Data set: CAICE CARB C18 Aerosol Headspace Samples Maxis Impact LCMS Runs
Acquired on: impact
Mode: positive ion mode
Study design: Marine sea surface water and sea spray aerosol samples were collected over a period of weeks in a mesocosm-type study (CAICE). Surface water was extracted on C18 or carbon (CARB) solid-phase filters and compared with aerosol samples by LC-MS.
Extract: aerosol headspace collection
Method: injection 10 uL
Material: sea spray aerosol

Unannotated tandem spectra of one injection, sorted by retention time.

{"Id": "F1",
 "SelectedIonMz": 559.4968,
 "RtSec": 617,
 "mass": [129.985, 147.103, 175.131, 180.057, 184.890, 184.976, 185.893, 219.028, 236.978, 253.085, 257.186, 264.887, 266.894, 284.813, 346.786, 359.023, 366.793, 369.067, 371.171, 371.201, 418.003, 419.240, 442.900, 453.081, 455.357, 455.981, 481.270, 519.251, 520.273, 521.261, 534.478, 556.454, 557.255, 557.365, 557.438, 557.509],
 "rel": [12, 14, 14, 18, 20, 12, 15, 12, 11, 17, 13, 11, 12, 12, 20, 12, 11, 14, 11, 11, 15, 16, 15, 15, 14, 13, 12, 15, 27, 20, 14, 15, 13, 11, 100, 20]}

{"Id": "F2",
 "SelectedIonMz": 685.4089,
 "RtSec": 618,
 "mass": [129.989, 131.059, 184.981, 189.165, 213.023, 227.869, 244.955, 282.860, 299.052, 304.976, 328.082, 344.786, 348.366, 357.150, 365.820, 379.032, 383.065, 454.866, 465.235, 490.810, 493.223, 504.996, 510.306, 519.258, 520.257, 539.341, 602.273, 617.280, 647.350, 651.075, 664.432, 667.567, 675.705, 678.499, 683.398, 683.441],
 "rel": [66, 56, 70, 77, 75, 51, 66, 52, 52, 54, 58, 83, 55, 51, 52, 56, 66, 69, 76, 54, 51, 56, 54, 63, 100, 69, 52, 59, 76, 52, 54, 56, 55, 62, 58, 82]}

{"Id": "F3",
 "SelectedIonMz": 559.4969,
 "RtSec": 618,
 "mass": [129.998, 186.999, 211.988, 238.991, 287.751, 294.998, 295.124, 310.309, 331.002, 335.187, 337.108, 367.819, 371.172, 375.013, 393.725, 395.214, 416.988, 437.032, 443.323, 448.307, 471.423, 473.351, 479.850, 518.759, 519.270, 520.164, 520.274, 522.902, 532.114, 534.820, 538.500, 539.890, 548.188, 555.316, 557.439, 557.508],
 "rel": [12, 23, 11, 9, 11, 11, 13, 10, 14, 11, 13, 9, 9, 11, 9, 15, 13, 9, 9, 11, 9, 12, 12, 9, 16, 16, 15, 11, 10, 9, 9, 13, 9, 9, 100, 12]}

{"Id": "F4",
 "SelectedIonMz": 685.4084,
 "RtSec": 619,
 "mass": [150.124, 151.018, 184.885, 216.076, 255.875, 257.251, 294.010, 309.361, 328.364, 392.382, 395.287, 419.996, 422.408, 423.210, 428.224, 429.797, 439.036, 496.814, 497.334, 511.895, 513.372, 519.254, 574.527, 584.272, 603.213, 623.970, 641.357, 654.746, 656.498, 660.626, 682.491, 683.032, 683.302, 683.439, 683.494, 683.535],
 "rel": [45, 38, 36, 33, 31, 36, 36, 35, 33, 32, 36, 36, 31, 36, 33, 35, 37, 31, 46, 30, 35, 42, 33, 31, 35, 31, 31, 33, 34, 36, 36, 33, 32, 100, 36, 42]}

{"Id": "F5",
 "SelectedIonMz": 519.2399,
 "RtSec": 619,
 "mass": [129.994, 132.036, 147.092, 161.029, 177.055, 184.894, 186.999, 217.039, 226.013, 242.851, 244.838, 248.900, 253.001, 263.154, 270.312, 273.144, 275.984, 307.124, 313.869, 333.029, 357.145, 358.149, 363.169, 433.019, 437.236, 438.252, 441.168, 464.169, 477.155, 480.985, 501.416, 515.361, 516.401, 516.431, 516.860, 517.383],
 "rel": [22, 25, 61, 41, 33, 29, 30, 26, 24, 22, 22, 24, 28, 22, 25, 27, 36, 35, 29, 26, 55, 48, 25, 27, 29, 24, 24, 23, 31, 25, 27, 22, 27, 29, 39, 100]}

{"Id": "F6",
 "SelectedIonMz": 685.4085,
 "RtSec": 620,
 "mass": [133.084, 141.166, 147.942, 212.206, 244.959, 261.945, 293.986, 349.686, 382.141, 432.651, 474.154, 482.220, 519.274, 520.248, 550.465, 565.123, 584.888, 590.620, 601.456, 602.470, 603.145, 607.490, 609.371, 667.560, 668.064, 668.156, 674.561, 682.621, 683.365, 683.448, 683.569, 683.666],
 "rel": [93, 71, 75, 100, 83, 64, 78, 90, 85, 70, 88, 63, 92, 81, 71, 73, 66, 70, 73, 63, 86, 64, 83, 63, 85, 66, 63, 68, 71, 80, 75, 63]}

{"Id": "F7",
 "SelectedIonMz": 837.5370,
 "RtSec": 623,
 "mass": [132.072, 133.079, 145.082, 157.910, 173.112, 175.123, 176.127, 176.219, 178.986, 244.971, 302.861, 318.997, 485.048, 488.171, 494.691, 554.380, 590.966, 685.407, 686.456, 695.056, 755.032, 796.284],
 "rel": [8, 6, 7, 8, 9, 100, 29, 4, 9, 4, 9, 6, 8, 5, 5, 8, 9, 5, 8, 8, 6, 13]}

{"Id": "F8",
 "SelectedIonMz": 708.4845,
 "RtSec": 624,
 "mass": [148.133, 166.039, 279.191, 315.671, 335.352, 335.388, 363.165, 384.180, 436.185, 439.208, 440.215, 441.218, 454.418, 495.267, 496.269, 497.269, 537.464, 551.332, 551.464, 552.334, 552.414, 553.339, 583.402, 607.307, 607.395, 608.396, 609.399, 610.391, 620.397, 663.458, 664.249, 664.461, 664.596, 665.461, 666.447, 686.496],
 "rel": [2, 2, 2, 2, 2, 2, 4, 3, 3, 29, 11, 2, 2, 81, 39, 7, 2, 100, 2, 52, 4, 9, 3, 4, 77, 49, 9, 3, 2, 70, 2, 37, 2, 11, 3, 3]}

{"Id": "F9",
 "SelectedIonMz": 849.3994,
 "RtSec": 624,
 "mass": [104.988, 186.125, 186.998, 189.141, 293.999, 341.104, 525.184, 543.113, 605.021, 641.809, 683.259, 684.976, 685.435, 686.442, 686.509, 686.588, 687.458, 688.039, 688.380, 688.446, 704.474],
 "rel": [11, 10, 20, 10, 14, 7, 6, 9, 9, 8, 10, 8, 90, 100, 11, 6, 13, 9, 5, 10, 9]}

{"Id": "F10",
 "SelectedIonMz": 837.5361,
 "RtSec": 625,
 "mass": [132.072, 133.070, 139.083, 140.975, 171.193, 173.108, 175.057, 175.124, 175.871, 176.128, 178.107, 319.100, 469.354, 588.504, 645.583, 675.355, 685.429, 685.455, 686.418, 686.462, 687.445, 761.012, 835.481],
 "rel": [4, 11, 5, 4, 6, 4, 6, 100, 3, 10, 5, 3, 4, 6, 6, 5, 4, 4, 5, 5, 3, 4, 3]}

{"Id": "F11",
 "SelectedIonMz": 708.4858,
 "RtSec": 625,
 "mass": [327.078, 329.659, 350.959, 365.065, 379.995, 383.153, 397.674, 421.363, 439.206, 440.209, 478.920, 494.224, 495.269, 496.274, 497.270, 507.217, 518.313, 537.327, 550.036, 551.332, 551.460, 552.219, 552.338, 553.331, 554.328, 607.397, 608.402, 609.399, 610.448, 663.458, 663.592, 664.463, 665.449, 665.482, 666.467, 705.512],
 "rel": [3, 2, 3, 2, 3, 6, 3, 2, 18, 9, 2, 2, 100, 27, 7, 2, 2, 2, 2, 92, 2, 2, 39, 9, 4, 93, 42, 9, 2, 77, 2, 34, 9, 8, 3, 2]}

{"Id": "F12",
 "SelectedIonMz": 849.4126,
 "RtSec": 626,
 "mass": [104.995, 186.999, 188.005, 189.138, 191.118, 250.103, 293.025, 417.896, 542.641, 603.633, 642.308, 661.030, 675.687, 680.446, 684.311, 685.440, 685.613, 686.439, 686.453, 687.451, 687.818, 688.456, 688.693, 690.479, 693.047, 701.532, 705.485, 762.099, 845.705, 847.701],
 "rel": [11, 12, 5, 8, 8, 5, 3, 5, 4, 6, 3, 3, 7, 7, 4, 100, 4, 27, 34, 10, 3, 7, 4, 4, 5, 4, 3, 4, 5, 5]}

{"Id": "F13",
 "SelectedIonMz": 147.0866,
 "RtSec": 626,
 "mass": [60.026, 73.036, 75.076, 83.963, 90.078, 90.886, 104.050, 105.062, 108.935, 111.856, 119.063, 120.064, 130.035, 131.061, 132.070, 132.972, 133.072, 134.072, 145.081],
 "rel": [2, 2, 2, 2, 2, 2, 5, 2, 2, 2, 7, 2, 2, 57, 100, 2, 11, 2, 3]}

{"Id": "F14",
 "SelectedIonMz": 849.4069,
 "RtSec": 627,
 "mass": [104.992, 114.128, 184.899, 184.982, 186.136, 186.919, 186.999, 190.135, 190.166, 422.700, 530.399, 602.975, 607.167, 619.123, 627.982, 676.056, 678.286, 679.068, 684.271, 685.374, 685.444, 685.577, 685.645, 686.444, 686.713, 686.874, 687.461, 687.729, 688.260, 688.455, 689.096, 701.576, 703.432, 703.537, 726.449, 824.810],
 "rel": [6, 6, 3, 5, 7, 5, 26, 5, 5, 6, 5, 4, 4, 3, 3, 4, 4, 3, 4, 3, 100, 6, 5, 32, 3, 3, 13, 6, 8, 7, 3, 4, 5, 3, 4, 3]}

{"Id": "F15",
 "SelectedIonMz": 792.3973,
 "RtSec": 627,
 "mass": [87.964, 130.008, 130.156, 131.167, 131.874, 133.078, 134.075, 134.993, 162.900, 202.768, 338.360, 455.866, 495.273, 629.079, 631.090, 648.215, 651.500, 665.631, 669.320, 674.769, 685.449, 686.301, 686.438, 686.549, 686.671, 687.446, 687.786, 690.627, 711.376, 712.384, 737.079, 750.540, 788.568, 789.596, 790.485],
 "rel": [5, 4, 8, 3, 4, 100, 7, 2, 3, 2, 5, 4, 2, 3, 3, 3, 2, 3, 2, 3, 22, 3, 12, 6, 4, 4, 2, 2, 3, 4, 4, 2, 2, 3, 2]}

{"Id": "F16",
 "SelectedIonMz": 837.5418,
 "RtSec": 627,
 "mass": [124.896, 132.074, 133.082, 135.035, 146.090, 156.149, 173.093, 173.116, 174.940, 175.033, 175.125, 176.128, 177.131, 178.108, 180.021, 187.006, 268.990, 269.868, 308.848, 357.070, 418.015, 433.012, 482.046, 510.349, 574.728, 622.066, 665.010, 684.713, 685.448, 685.501, 686.458, 686.567, 687.436, 834.622, 834.978, 835.093],
 "rel": [5, 8, 6, 6, 6, 6, 8, 15, 3, 4, 100, 21, 6, 4, 3, 6, 4, 6, 4, 4, 7, 5, 5, 6, 6, 3, 5, 4, 13, 4, 6, 5, 5, 3, 7, 5]}

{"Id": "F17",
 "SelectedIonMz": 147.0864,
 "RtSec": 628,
 "mass": [46.980, 62.948, 81.051, 92.052, 96.039, 97.092, 105.062, 118.056, 119.062, 120.064, 120.083, 127.863, 130.896, 131.063, 132.070, 133.071, 134.096],
 "rel": [2, 2, 2, 6, 2, 2, 2, 2, 10, 2, 2, 2, 2, 48, 100, 7, 2]}

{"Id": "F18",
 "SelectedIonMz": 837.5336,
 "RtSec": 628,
 "mass": [86.904, 104.989, 127.973, 131.060, 132.069, 172.109, 173.101, 174.125, 175.096, 175.126, 176.131, 177.114, 177.132, 180.917, 266.894, 269.977, 295.996, 317.212, 351.021, 408.967, 412.962, 455.889, 515.016, 595.064, 648.299, 676.441, 685.438, 686.449, 686.549, 687.409, 687.461, 714.480, 716.022, 718.504, 745.925, 798.998],
 "rel": [4, 7, 6, 6, 7, 6, 6, 10, 6, 100, 27, 6, 6, 5, 7, 10, 5, 6, 7, 5, 4, 5, 9, 6, 5, 6, 14, 10, 5, 4, 6, 5, 7, 5, 7, 4]}

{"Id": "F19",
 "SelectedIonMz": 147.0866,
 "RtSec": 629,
 "mass": [48.906, 60.041, 67.979, 71.875, 78.044, 87.094, 88.105, 92.048, 104.049, 105.057, 108.857, 110.055, 119.061, 131.063, 132.070, 133.072],
 "rel": [1, 1, 1, 1, 1, 2, 2, 4, 3, 3, 1, 2, 12, 46, 100, 9]}

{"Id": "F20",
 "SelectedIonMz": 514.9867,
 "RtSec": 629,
 "mass": [104.993, 106.056, 128.956, 162.960, 163.033, 184.890, 184.992, 185.889, 186.999, 189.003, 221.970, 244.950, 266.898, 269.004, 269.054, 269.814, 270.008, 272.024, 289.878, 291.896, 307.911, 333.015, 351.037, 351.105, 357.144, 375.176, 390.023, 393.163, 425.024, 429.328, 433.086, 451.224, 474.172, 474.306, 513.282, 513.405],
 "rel": [47, 6, 7, 8, 11, 13, 11, 9, 100, 11, 8, 14, 12, 45, 9, 7, 8, 7, 7, 8, 6, 7, 9, 6, 11, 7, 10, 6, 7, 9, 7, 6, 8, 7, 6, 17]}

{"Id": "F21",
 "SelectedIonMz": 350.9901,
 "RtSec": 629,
 "mass": [65.058, 73.998, 96.094, 104.847, 104.994, 105.995, 107.008, 107.965, 110.001, 171.065, 184.894, 185.895, 186.999, 187.236, 188.001, 188.091, 189.970, 205.011, 206.969, 247.896, 253.210, 267.172, 269.003, 269.067, 269.090, 270.053, 287.357, 298.816, 348.694, 349.193],
 "rel": [5, 7, 6, 6, 99, 9, 5, 5, 5, 7, 32, 5, 100, 5, 6, 4, 3, 5, 5, 5, 8, 6, 26, 4, 5, 6, 3, 4, 4, 9]}

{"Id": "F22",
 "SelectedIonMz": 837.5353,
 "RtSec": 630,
 "mass": [58.923, 101.021, 114.101, 121.998, 124.027, 128.975, 131.065, 132.069, 133.077, 142.169, 145.077, 146.086, 171.192, 173.112, 174.069, 175.033, 175.126, 176.131, 177.104, 177.128, 269.009, 294.016, 322.013, 348.904, 366.845, 368.825, 424.078, 425.012, 425.139, 425.910, 438.982, 515.055, 685.439, 686.440, 748.581, 751.549],
 "rel": [3, 3, 2, 4, 4, 3, 3, 2, 3, 3, 4, 3, 3, 4, 3, 2, 100, 13, 3, 3, 5, 3, 3, 3, 3, 3, 3, 3, 3, 3, 2, 3, 11, 8, 4, 3]}

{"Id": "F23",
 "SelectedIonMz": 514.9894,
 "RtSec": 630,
 "mass": [45.925, 75.958, 104.994, 105.998, 110.072, 118.070, 124.017, 128.952, 141.980, 147.092, 175.144, 184.894, 184.990, 186.892, 187.000, 188.013, 189.012, 190.011, 211.994, 266.851, 266.902, 267.890, 268.893, 269.005, 269.054, 270.017, 271.011, 271.117, 271.988, 287.031, 292.964, 309.911, 323.050, 348.981, 435.270, 513.421],
 "rel": [4, 5, 52, 4, 3, 4, 3, 4, 4, 3, 3, 7, 4, 4, 100, 6, 9, 4, 4, 4, 9, 4, 4, 42, 3, 4, 4, 3, 4, 4, 5, 4, 4, 4, 4, 6]}

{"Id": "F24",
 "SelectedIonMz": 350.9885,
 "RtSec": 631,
 "mass": [78.964, 80.984, 104.900, 104.971, 104.994, 105.051, 105.095, 105.998, 107.014, 112.066, 132.021, 133.077, 149.136, 163.003, 184.894, 184.991, 185.892, 185.984, 186.999, 187.999, 189.004, 224.890, 225.887, 269.005, 270.004, 290.186, 291.149],
 "rel": [3, 3, 3, 3, 100, 3, 3, 6, 3, 3, 4, 3, 4, 3, 18, 3, 3, 3, 63, 4, 3, 3, 2, 19, 5, 3, 2]}

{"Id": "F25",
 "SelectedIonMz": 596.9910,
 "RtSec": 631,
 "mass": [53.060, 75.908, 78.997, 93.925, 101.973, 104.994, 129.991, 139.891, 184.893, 186.887, 187.000, 188.005, 201.815, 243.040, 262.229, 264.918, 266.895, 267.897, 269.005, 270.006, 284.899, 305.902, 323.921, 346.802, 351.007, 354.995, 355.089, 419.847, 433.016, 435.216, 435.868, 519.272, 520.046, 520.300, 552.518, 595.399],
 "rel": [4, 4, 4, 4, 4, 30, 4, 4, 9, 4, 84, 4, 3, 5, 4, 4, 11, 5, 100, 26, 4, 4, 4, 4, 10, 4, 4, 4, 4, 4, 4, 6, 4, 4, 4, 5]}

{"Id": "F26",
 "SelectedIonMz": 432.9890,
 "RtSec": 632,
 "mass": [53.027, 65.041, 65.076, 66.890, 95.085, 104.994, 106.006, 110.075, 124.008, 128.959, 129.996, 132.120, 132.900, 135.083, 175.898, 184.892, 184.984, 185.884, 187.000, 188.004, 189.008, 189.059, 205.011, 266.894, 268.074, 268.761, 269.004, 269.999, 430.357],
 "rel": [2, 2, 2, 2, 2, 60, 6, 2, 2, 2, 3, 2, 2, 2, 2, 9, 2, 2, 100, 6, 4, 3, 4, 4, 2, 2, 16, 6, 2]}

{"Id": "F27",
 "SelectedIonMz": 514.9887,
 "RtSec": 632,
 "mass": [49.946, 83.062, 100.023, 104.916, 104.994, 105.999, 114.094, 129.985, 169.136, 172.123, 179.924, 184.894, 187.000, 188.006, 189.005, 190.022, 212.008, 255.793, 259.323, 264.902, 266.897, 266.986, 268.888, 269.006, 269.087, 270.009, 273.032, 329.898, 352.004, 390.900, 399.053, 412.985, 415.215, 433.269, 513.437],
 "rel": [2, 2, 2, 2, 46, 3, 2, 2, 2, 2, 2, 9, 100, 6, 4, 2, 2, 2, 2, 2, 6, 2, 2, 56, 2, 5, 2, 2, 2, 2, 2, 2, 2, 2, 3]}

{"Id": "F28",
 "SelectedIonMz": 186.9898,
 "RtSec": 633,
 "mass": [104.123, 104.993, 105.069, 105.994, 106.030, 117.074, 132.069, 144.081, 144.099, 145.078, 146.090, 148.942, 158.092, 158.881, 159.097, 160.094, 167.142, 169.087, 170.101, 171.101, 173.115, 174.120, 175.136, 183.094, 185.104],
 "rel": [7, 100, 4, 5, 8, 6, 12, 7, 4, 7, 16, 6, 10, 4, 8, 6, 5, 7, 13, 6, 11, 9, 6, 9, 7]}

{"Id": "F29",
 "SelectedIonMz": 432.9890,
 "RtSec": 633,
 "mass": [48.923, 63.920, 70.046, 71.901, 74.925, 88.981, 97.069, 104.994, 105.996, 129.988, 139.975, 162.050, 167.827, 169.995, 184.896, 184.987, 185.888, 186.818, 187.000, 188.002, 225.891, 269.005, 270.002, 310.059, 349.194, 396.230, 415.170],
 "rel": [1, 1, 2, 1, 1, 2, 1, 64, 3, 1, 1, 2, 1, 2, 6, 2, 3, 2, 100, 3, 1, 24, 2, 1, 1, 1, 1]}

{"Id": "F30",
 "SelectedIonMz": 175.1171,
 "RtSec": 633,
 "mass": [75.065, 89.881, 92.046, 96.113, 106.074, 119.061, 131.064, 131.987, 132.071, 133.075, 144.082, 145.079, 146.089, 147.105, 157.106, 159.094, 160.104, 161.120, 172.106, 173.108],
 "rel": [4, 4, 3, 3, 3, 8, 31, 4, 100, 13, 3, 21, 12, 8, 4, 5, 7, 4, 3, 3]}

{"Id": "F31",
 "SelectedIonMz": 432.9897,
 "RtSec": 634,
 "mass": [66.090, 81.966, 85.954, 87.868, 104.942, 104.993, 106.001, 138.855, 163.153, 180.014, 184.819, 184.894, 185.870, 187.000, 188.003, 266.903, 269.004, 270.006],
 "rel": [1, 1, 1, 1, 1, 79, 2, 1, 1, 1, 1, 5, 1, 100, 5, 1, 17, 1]}

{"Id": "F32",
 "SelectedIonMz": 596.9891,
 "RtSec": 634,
 "mass": [104.993, 148.969, 184.893, 185.887, 187.000, 188.003, 244.954, 266.895, 267.905, 269.004, 270.008, 271.009, 348.905, 351.012, 433.013, 434.020, 434.967, 515.005, 515.041, 519.267, 536.900],
 "rel": [29, 1, 2, 1, 100, 6, 1, 3, 1, 84, 8, 5, 2, 3, 5, 2, 1, 1, 1, 1, 1]}

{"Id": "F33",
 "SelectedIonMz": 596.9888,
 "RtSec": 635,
 "mass": [66.090, 104.994, 105.994, 163.026, 175.997, 177.979, 184.892, 185.902, 186.999, 188.003, 189.008, 266.901, 267.900, 269.005, 270.007, 271.004, 348.903, 351.009, 430.905, 433.008, 555.353],
 "rel": [1, 32, 2, 1, 1, 1, 3, 1, 100, 6, 3, 8, 2, 96, 11, 4, 2, 3, 1, 3, 1]}

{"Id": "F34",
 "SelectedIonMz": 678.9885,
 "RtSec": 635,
 "mass": [104.994, 187.000, 188.004, 189.001, 266.898, 269.005, 270.008, 348.903, 351.009, 430.912, 433.013, 434.016, 435.015, 512.920, 513.901, 515.022, 516.013, 594.918, 663.457],
 "rel": [8, 57, 3, 1, 4, 100, 7, 3, 7, 2, 12, 2, 1, 2, 1, 2, 1, 1, 1]}

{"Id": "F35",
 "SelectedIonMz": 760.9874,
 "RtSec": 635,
 "mass": [104.994, 184.889, 186.999, 188.996, 266.898, 267.899, 269.005, 270.009, 271.006, 348.901, 351.009, 352.006, 430.904, 433.014, 434.025, 512.910, 515.019, 516.016],
 "rel": [6, 1, 38, 1, 3, 2, 100, 7, 2, 2, 6, 1, 2, 15, 2, 1, 6, 2]}

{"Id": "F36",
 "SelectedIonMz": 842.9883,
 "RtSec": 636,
 "mass": [104.994, 148.154, 186.999, 188.001, 195.097, 269.006, 270.010, 271.009, 271.973, 272.013, 348.904, 349.905, 351.009, 352.007, 353.013, 414.148, 430.899, 433.013, 434.019, 435.014, 512.910, 513.904, 515.018, 516.017, 517.033, 594.913, 595.915, 679.023, 685.454, 761.023, 840.949],
 "rel": [6, 1, 27, 3, 1, 100, 7, 1, 1, 1, 3, 1, 12, 2, 1, 1, 3, 35, 5, 1, 4, 1, 17, 2, 1, 2, 1, 1, 1, 1, 1]}

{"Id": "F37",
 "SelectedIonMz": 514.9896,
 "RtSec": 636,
 "mass": [104.994, 184.893, 185.894, 187.000, 188.005, 189.007, 269.004, 270.008, 271.006],
 "rel": [54, 1, 1, 100, 7, 2, 42, 3, 2]}

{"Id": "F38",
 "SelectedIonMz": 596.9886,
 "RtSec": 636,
 "mass": [104.993, 105.997, 184.893, 187.000, 188.002, 188.999, 205.006, 266.896, 267.900, 269.005, 270.007, 271.009, 348.904, 351.003, 430.905, 433.014, 434.005, 434.039],
 "rel": [29, 2, 2, 100, 5, 1, 1, 2, 1, 76, 10, 4, 2, 3, 1, 4, 1, 1]}

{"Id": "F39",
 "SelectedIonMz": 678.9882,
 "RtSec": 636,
 "mass": [104.993, 184.894, 187.000, 188.005, 189.002, 266.897, 269.005, 270.007, 271.005, 348.899, 351.009, 433.015, 434.019, 515.019],
 "rel": [11, 1, 49, 2, 2, 2, 100, 8, 2, 2, 6, 9, 3, 2]}

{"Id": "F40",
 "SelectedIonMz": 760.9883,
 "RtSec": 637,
 "mass": [104.993, 187.000, 188.003, 266.897, 269.005, 270.008, 271.007, 348.902, 349.894, 351.008, 352.011, 430.906, 433.012, 434.019, 515.017, 516.027],
 "rel": [5, 36, 2, 2, 100, 9, 2, 3, 2, 8, 3, 2, 16, 3, 9, 2]}
